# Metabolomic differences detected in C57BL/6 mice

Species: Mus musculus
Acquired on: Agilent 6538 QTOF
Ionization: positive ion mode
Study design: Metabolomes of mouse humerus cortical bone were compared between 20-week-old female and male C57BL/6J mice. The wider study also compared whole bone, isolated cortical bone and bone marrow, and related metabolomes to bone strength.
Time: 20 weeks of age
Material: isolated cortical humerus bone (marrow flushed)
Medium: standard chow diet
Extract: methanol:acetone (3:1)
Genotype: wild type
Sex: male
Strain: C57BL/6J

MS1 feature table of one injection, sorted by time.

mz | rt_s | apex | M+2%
139.104 | 1385 | 4.9e3 | -
368.423 | 1385 | 2.0e3 | -
641.833 | 1385 | 1.5e3 | -
342.862 | 1385 | 1.4e3 | -
829.814 | 1385 | 1.3e3 | -
548.818 | 1385 | 1.3e3 | -
217.097 | 1387 | 8.4e3 | -
598.842 | 1387 | 3.4e3 | -
474.934 | 1387 | 2.3e3 | -
814.864 | 1387 | 1.6e3 | -
844.783 | 1387 | 1.4e3 | -
412.844 | 1387 | 1.4e3 | -
1076.770 | 1387 | 1.1e3 | -
420.882 | 1388 | 7.5e3 | -
666.822 | 1388 | 2.4e3 | -
786.826 | 1388 | 2.2e3 | -
163.125 | 1388 | 1.9e3 | -
431.913 | 1388 | 1.9e3 | -
231.058 | 1388 | 1.6e3 | -
464.900 | 1388 | 1.4e3 | -
940.796 | 1388 | 1.4e3 | -
267.113 | 1388 | 1.3e3 | -
652.894 | 1388 | 1.3e3 | -
956.738 | 1388 | 1.3e3 | -
664.874 | 1388 | 1.2e3 | -
608.866 | 1389 | 9.0e3 | -
762.809 | 1389 | 2.4e3 | -
231.053 | 1389 | 2.1e3 | -
870.770 | 1389 | 1.7e3 | -
709.810 | 1389 | 1.7e3 | -
1048.748 | 1389 | 1.3e3 | -
422.875 | 1391 | 3.1e3 | -
116.102 | 1391 | 3.0e3 | -
228.954 | 1391 | 1.7e3 | -
369.252 | 1391 | 1.6e3 | -
1058.772 | 1391 | 1.5e3 | -
776.781 | 1391 | 1.3e3 | -
616.813 | 1391 | 1.2e3 | -
1185.722 | 1391 | 1.1e3 | -
353.047 | 1391 | 1.1e3 | -
213.144 | 1392 | 2.9e3 | -
1032.759 | 1392 | 2.2e3 | -
296.990 | 1392 | 1.9e3 | -
1006.759 | 1392 | 1.8e3 | -
1210.719 | 1392 | 1.1e3 | -
336.918 | 1394 | 6.7e3 | -
556.856 | 1394 | 5.1e3 | -
734.802 | 1394 | 2.1e3 | -
126.089 | 1394 | 1.8e3 | -
149.115 | 1394 | 1.5e3 | -
1127.761 | 1394 | 1.3e3 | -
551.624 | 1394 | 1.2e3 | -
540.878 | 1395 | 7.1e3 | -
420.875 | 1395 | 6.7e3 | -
161.013 | 1395 | 2.5e3 | -
626.838 | 1395 | 2.2e3 | -
240.171 | 1395 | 1.8e3 | -
830.796 | 1395 | 1.8e3 | -
965.789 | 1395 | 1.2e3 | -
676.854 | 1396 | 6.1e3 | -
488.867 | 1396 | 5.5e3 | -
744.839 | 1396 | 4.4e3 | -
828.802 | 1396 | 4.4e3 | -
354.892 | 1396 | 2.0e3 | -
169.168 | 1396 | 1.8e3 | -
870.779 | 1396 | 1.8e3 | -
882.852 | 1396 | 1.5e3 | -
1142.732 | 1396 | 1.3e3 | -
760.812 | 1398 | 6.1e3 | -
692.827 | 1398 | 5.9e3 | -
490.861 | 1398 | 2.1e3 | -
1178.758 | 1398 | 2.0e3 | -
472.898 | 1399 | 6.3e3 | -
693.843 | 1399 | 1.8e3 | -
369.258 | 1399 | 1.6e3 | -
706.580 | 1399 | 1.2e3 | -
840.832 | 1399 | 1.2e3 | -
684.795 | 1399 | 1.1e3 | -
1016.791 | 1400 | 1.8e3 | -
625.863 | 1400 | 1.6e3 | -
363.925 | 1400 | 1.4e3 | -
1314.731 | 1400 | 1.3e3 | -
499.901 | 1400 | 1.3e3 | -
333.150 | 1400 | 1.2e3 | -
118.968 | 1400 | 1.2e3 | -
624.837 | 1402 | 5.3e3 | -
896.786 | 1402 | 3.5e3 | -
126.973 | 1402 | 2.2e3 | -
938.767 | 1402 | 2.1e3 | -
886.756 | 1402 | 2.0e3 | -
163.125 | 1402 | 1.7e3 | -
1195.747 | 1402 | 1.4e3 | -
912.762 | 1402 | 1.4e3 | -
966.772 | 1402 | 1.3e3 | -
1076.763 | 1402 | 1.3e3 | -
596.886 | 1402 | 1.2e3 | -
694.824 | 1403 | 2.7e3 | -
558.852 | 1403 | 2.1e3 | -
610.910 | 1403 | 1.9e3 | -
1074.740 | 1403 | 1.6e3 | -
964.774 | 1404 | 2.7e3 | -
1110.773 | 1404 | 2.5e3 | -
1100.746 | 1404 | 2.3e3 | -
854.815 | 1404 | 2.2e3 | -
215.139 | 1404 | 1.9e3 | -
530.855 | 1404 | 1.7e3 | -
300.983 | 1404 | 1.4e3 | -
139.117 | 1406 | 5.1e3 | -
812.830 | 1406 | 2.7e3 | -
228.949 | 1406 | 2.0e3 | -
948.803 | 1406 | 2.0e3 | -
839.830 | 1406 | 1.7e3 | -
703.855 | 1406 | 1.7e3 | -
1059.777 | 1406 | 1.7e3 | -
1084.774 | 1406 | 1.6e3 | -
1022.732 | 1406 | 1.6e3 | -
557.874 | 1406 | 1.5e3 | -
303.135 | 1406 | 1.4e3 | -
189.010 | 1406 | 1.4e3 | -
1033.770 | 1406 | 1.2e3 | -
975.803 | 1406 | 1.1e3 | -
880.826 | 1407 | 2.1e3 | -
163.130 | 1407 | 1.9e3 | -
460.919 | 1407 | 1.8e3 | -
1168.731 | 1407 | 1.6e3 | -
1236.717 | 1407 | 1.6e3 | -
252.965 | 1407 | 1.5e3 | -
804.838 | 1407 | 1.3e3 | -
907.818 | 1407 | 1.3e3 | -
541.882 | 1407 | 1.2e3 | -
406.951 | 1407 | 1.2e3 | -
1042.787 | 1409 | 3.1e3 | -
922.800 | 1409 | 1.7e3 | -
635.874 | 1409 | 1.3e3 | -
736.849 | 1409 | 1.1e3 | -
269.985 | 1410 | 2.6e3 | -
268.257 | 1410 | 2.2e3 | -
771.845 | 1410 | 1.9e3 | -
991.791 | 1410 | 1.6e3 | -
315.181 | 1410 | 1.3e3 | -
305.148 | 1411 | 4.4e3 | -
120.078 | 1411 | 2.4e3 | -
282.277 | 1411 | 2.2e3 | -
682.794 | 1411 | 1.8e3 | -
1246.746 | 1411 | 1.7e3 | -
750.783 | 1411 | 1.6e3 | -
776.781 | 1411 | 1.3e3 | -
188.141 | 1411 | 1.2e3 | -
880.815 | 1413 | 2.1e3 | -
215.119 | 1413 | 1.6e3 | -
898.786 | 1413 | 1.4e3 | -
165.143 | 1413 | 1.2e3 | -
242.277 | 1413 | 1.1e3 | -
437.190 | 1414 | 2.7e3 | -
734.802 | 1415 | 1.7e3 | -
1006.749 | 1415 | 1.6e3 | -
990.787 | 1415 | 1.4e3 | -
718.845 | 1415 | 1.3e3 | -
530.847 | 1415 | 1.3e3 | -
273.160 | 1415 | 1.3e3 | -
434.939 | 1415 | 1.2e3 | -
126.969 | 1417 | 3.0e3 | -
353.047 | 1417 | 1.4e3 | -
369.252 | 1417 | 1.3e3 | -
296.002 | 1418 | 1.1e3 | -
215.139 | 1419 | 1.8e3 | -
406.944 | 1419 | 1.4e3 | -
203.061 | 1419 | 1.4e3 | -
761.829 | 1419 | 1.3e3 | -
200.945 | 1421 | 8.1e3 | -
104.954 | 1421 | 2.5e3 | -
438.187 | 1421 | 1.3e3 | -
410.847 | 1422 | 1.3e3 | -
177.010 | 1422 | 1.3e3 | -
1086.813 | 1422 | 1.1e3 | -
203.026 | 1422 | 1.1e3 | -
598.833 | 1424 | 1.8e3 | -
829.804 | 1424 | 1.2e3 | -
353.053 | 1424 | 1.1e3 | -
331.204 | 1425 | 2.0e3 | -
802.797 | 1425 | 1.6e3 | -
118.968 | 1425 | 1.3e3 | -
218.103 | 1425 | 1.2e3 | -
337.097 | 1425 | 1.2e3 | -
437.190 | 1426 | 3.2e3 | -
198.993 | 1426 | 1.4e3 | -
172.089 | 1426 | 1.2e3 | -
104.958 | 1428 | 3.8e3 | -
198.121 | 1428 | 3.7e3 | -
453.164 | 1428 | 1.5e3 | -
635.865 | 1428 | 1.3e3 | -
776.800 | 1428 | 1.2e3 | -
774.863 | 1428 | 1.2e3 | -
126.973 | 1429 | 3.0e3 | -
315.181 | 1429 | 1.3e3 | -
596.886 | 1429 | 1.1e3 | -
682.794 | 1430 | 1.2e3 | -
499.901 | 1430 | 1.2e3 | -
162.996 | 1432 | 5.0e3 | -
678.901 | 1432 | 1.7e3 | -
303.135 | 1432 | 1.3e3 | -
126.124 | 1432 | 1.1e3 | -
598.842 | 1433 | 1.8e3 | -
830.796 | 1433 | 1.6e3 | -
189.010 | 1433 | 1.4e3 | -
403.066 | 1433 | 1.1e3 | -
437.183 | 1434 | 3.7e3 | -
282.277 | 1434 | 2.0e3 | -
354.886 | 1434 | 1.6e3 | -
291.110 | 1434 | 1.5e3 | -
166.128 | 1436 | 3.6e3 | -
228.949 | 1436 | 1.2e3 | -
298.965 | 1437 | 3.6e3 | -
169.163 | 1437 | 1.7e3 | -
174.143 | 1437 | 1.6e3 | -
668.862 | 1437 | 1.3e3 | -
750.783 | 1437 | 1.2e3 | -
708.800 | 1437 | 1.1e3 | -
420.882 | 1439 | 4.8e3 | -
144.133 | 1439 | 1.5e3 | -
369.252 | 1440 | 1.6e3 | -
413.261 | 1440 | 1.2e3 | -
231.058 | 1441 | 2.6e3 | -
610.902 | 1441 | 1.6e3 | -
453.157 | 1441 | 1.2e3 | -
328.223 | 1441 | 1.2e3 | -
709.810 | 1443 | 1.1e3 | -
126.969 | 1444 | 3.4e3 | -
106.955 | 1444 | 2.5e3 | -
490.861 | 1444 | 1.4e3 | -
315.187 | 1444 | 1.3e3 | -
120.983 | 1445 | 5.4e3 | -
664.874 | 1445 | 1.4e3 | -
460.919 | 1445 | 1.3e3 | -
447.901 | 1447 | 2.2e3 | -
163.130 | 1447 | 1.9e3 | -
177.010 | 1447 | 1.4e3 | -
635.874 | 1447 | 1.2e3 | -
337.097 | 1447 | 1.2e3 | -
638.903 | 1447 | 1.1e3 | -
596.894 | 1448 | 1.2e3 | -
828.792 | 1449 | 2.0e3 | -
786.816 | 1449 | 1.2e3 | -
203.061 | 1451 | 1.5e3 | -
168.156 | 1451 | 1.5e3 | -
165.143 | 1451 | 1.1e3 | -
116.102 | 1452 | 2.3e3 | -
269.985 | 1452 | 2.1e3 | -
252.959 | 1452 | 2.0e3 | -
213.139 | 1452 | 1.6e3 | -
355.148 | 1452 | 1.3e3 | -
305.148 | 1454 | 4.5e3 | -
336.918 | 1454 | 3.0e3 | -
598.833 | 1454 | 1.3e3 | -
158.026 | 1455 | 1.7e3 | -
291.110 | 1458 | 1.8e3 | -
126.124 | 1458 | 1.5e3 | -
215.119 | 1459 | 1.6e3 | -
177.010 | 1459 | 1.3e3 | -
353.047 | 1459 | 1.2e3 | -
447.283 | 1459 | 1.1e3 | -
269.991 | 1460 | 3.3e3 | -
188.141 | 1460 | 1.1e3 | -
213.144 | 1462 | 2.1e3 | -
501.980 | 1462 | 1.5e3 | -
812.840 | 1462 | 1.3e3 | -
666.804 | 1463 | 1.3e3 | -
354.892 | 1463 | 1.3e3 | -
217.103 | 1466 | 5.9e3 | -
231.053 | 1466 | 2.9e3 | -
106.952 | 1466 | 1.8e3 | -
277.100 | 1467 | 1.2e3 | -
404.912 | 1468 | 2.7e3 | -
556.856 | 1468 | 2.3e3 | -
282.973 | 1468 | 1.4e3 | -
802.778 | 1468 | 1.3e3 | -
161.013 | 1470 | 2.5e3 | -
315.181 | 1470 | 1.3e3 | -
530.847 | 1470 | 1.1e3 | -
676.864 | 1471 | 2.2e3 | -
289.125 | 1471 | 1.8e3 | -
291.110 | 1471 | 1.8e3 | -
190.155 | 1471 | 1.2e3 | -
366.956 | 1471 | 1.1e3 | -
744.839 | 1473 | 1.9e3 | -
189.010 | 1474 | 1.4e3 | -
200.945 | 1477 | 3.5e3 | -
269.985 | 1477 | 3.1e3 | -
404.905 | 1477 | 2.2e3 | -
447.894 | 1477 | 1.8e3 | -
556.848 | 1478 | 2.0e3 | -
282.271 | 1479 | 1.6e3 | -
252.959 | 1479 | 1.5e3 | -
610.910 | 1479 | 1.5e3 | -
666.822 | 1479 | 1.2e3 | -
702.859 | 1481 | 5.2e3 | -
744.848 | 1481 | 1.3e3 | -
274.058 | 1482 | 1.8e3 | -
106.955 | 1482 | 1.8e3 | -
305.154 | 1483 | 4.1e3 | -
205.038 | 1483 | 1.4e3 | -
363.076 | 1483 | 1.2e3 | -
217.097 | 1488 | 6.1e3 | -
355.272 | 1488 | 1.2e3 | -
315.187 | 1489 | 1.8e3 | -
315.181 | 1490 | 1.3e3 | -
121.964 | 1490 | 1.2e3 | -
